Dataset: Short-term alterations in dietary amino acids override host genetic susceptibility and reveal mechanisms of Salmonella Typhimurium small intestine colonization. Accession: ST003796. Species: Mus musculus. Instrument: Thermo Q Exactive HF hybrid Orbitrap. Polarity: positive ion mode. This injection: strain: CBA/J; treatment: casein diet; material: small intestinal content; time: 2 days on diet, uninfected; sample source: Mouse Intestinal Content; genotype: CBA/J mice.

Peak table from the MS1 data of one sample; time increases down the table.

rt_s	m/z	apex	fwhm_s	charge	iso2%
470	290.134	1.1e6	6	1	-
470	271.176	6.1e5	4	-	-
470	293.145	5.7e5	6	-	-
470	476.235	4.4e5	8	-	-
470	219.097	2.5e6	5	-	-
470	541.345	1.5e6	6	1	-
470	490.791	4.6e5	5	-	-
471	201.087	2.6e6	5	1	-
471	327.185	4.6e5	7	-	-
471	169.058	2.1e6	8	-	-
471	267.109	8.8e5	4	-	-
471	376.171	4.3e5	4	-	-
472	642.251	1.1e6	5	1	9
472	688.406	7.7e5	4	1	-
472	682.351	9.0e5	4	1	-
472	490.214	4.4e5	4	-	-
472	274.140	7.2e5	12	1	-
472	171.076	5.3e5	6	-	-
472	149.058	4.4e5	5	-	-
473	341.679	6.8e5	5	-	-
473	406.175	6.1e5	5	-	-
473	359.265	6.0e5	6	1	-
473	262.140	4.2e5	9	-	-
473	106.050	2.6e6	1	-	-
473	319.161	7.2e5	13	-	-
473	446.224	1.6e6	5	1	-
473	563.267	4.7e5	5	-	-
474	462.255	4.4e5	5	-	-
474	345.249	7.7e5	5	-	-
474	449.224	4.7e5	7	-	-
474	336.671	4.5e5	8	-	-
474	322.187	3.3e6	6	1	-
474	102.055	3.3e6	2	-	-
474	556.803	1.6e6	6	2	-
474	342.156	1.3e6	5	1	-
474	546.288	9.6e5	5	1	-
474	595.356	8.1e5	5	1	-
475	191.103	2.3e6	2	-	-
475	206.102	1.8e6	2	1	-
475	289.150	1.1e6	4	-	-
475	429.737	6.1e5	5	1	-
475	416.286	2.0e6	6	1	-
475	370.208	1.1e6	6	1	-
475	572.282	6.3e5	5	1	-
475	664.308	4.5e5	6	1	-
476	266.123	6.3e5	14	-	-
476	430.302	4.4e5	6	1	-
476	191.103	2.5e6	3	1	-
476	206.102	2.0e6	3	-	-
476	660.429	1.6e6	4	1	8
476	468.256	1.4e6	4	1	-
476	352.198	9.1e5	8	1	-
476	365.218	8.7e5	4	1	15
476	361.198	3.7e6	4	1	-
476	672.335	1.8e6	12	1	10
476	538.264	1.1e6	6	2	-
476	572.150	5.9e5	5	-	-
476	783.870	5.2e5	4	1	-
476	616.366	5.0e5	5	1	-
476	389.744	4.7e5	7	2	-
477	331.234	1.2e6	4	1	-
477	631.377	1.2e6	4	1	-
477	333.177	1.1e6	4	-	-
477	469.277	6.6e5	9	1	-
477	778.482	6.5e5	6	-	-
477	333.192	3.0e6	4	1	-
477	347.156	5.1e5	5	-	-
477	88.040	1.7e6	4	-	-
477	360.187	8.6e5	7	-	-
477	303.166	5.4e5	6	1	-
477	200.103	1.7e6	4	-	-
477	396.185	6.2e5	4	1	-
477	648.372	4.5e5	7	1	-
478	201.087	1.8e6	3	-	-
478	374.203	1.3e6	5	1	-
478	247.058	6.3e5	4	-	-
478	436.243	5.9e5	3	2	-
478	303.145	1.7e6	5	-	-
478	260.114	1.9e6	6	-	-
478	292.150	7.8e5	6	1	-
479	591.350	2.9e6	5	1	-
479	788.414	9.6e5	6	1	10
479	248.124	8.4e5	6	-	-
479	455.261	8.0e5	6	1	-
479	515.247	1.1e6	3	1	-
479	513.303	5.9e5	4	2	-
479	515.213	2.3e6	3	1	-
479	259.107	7.8e5	5	-	-
479	405.198	6.2e5	6	1	-
479	125.000	5.3e5	5	-	-
479	744.388	4.8e5	8	-	-
479	257.063	4.7e5	6	-	-
479	447.719	4.6e5	6	-	-
479	388.219	4.2e5	5	-	-
479	280.092	2.9e6	6	1	-
479	104.107	2.2e6	6	1	-
479	219.098	2.2e6	5	-	-
479	368.229	2.1e6	6	1	-
479	359.240	1.3e6	7	1	-
479	184.073	5.5e5	6	-	-
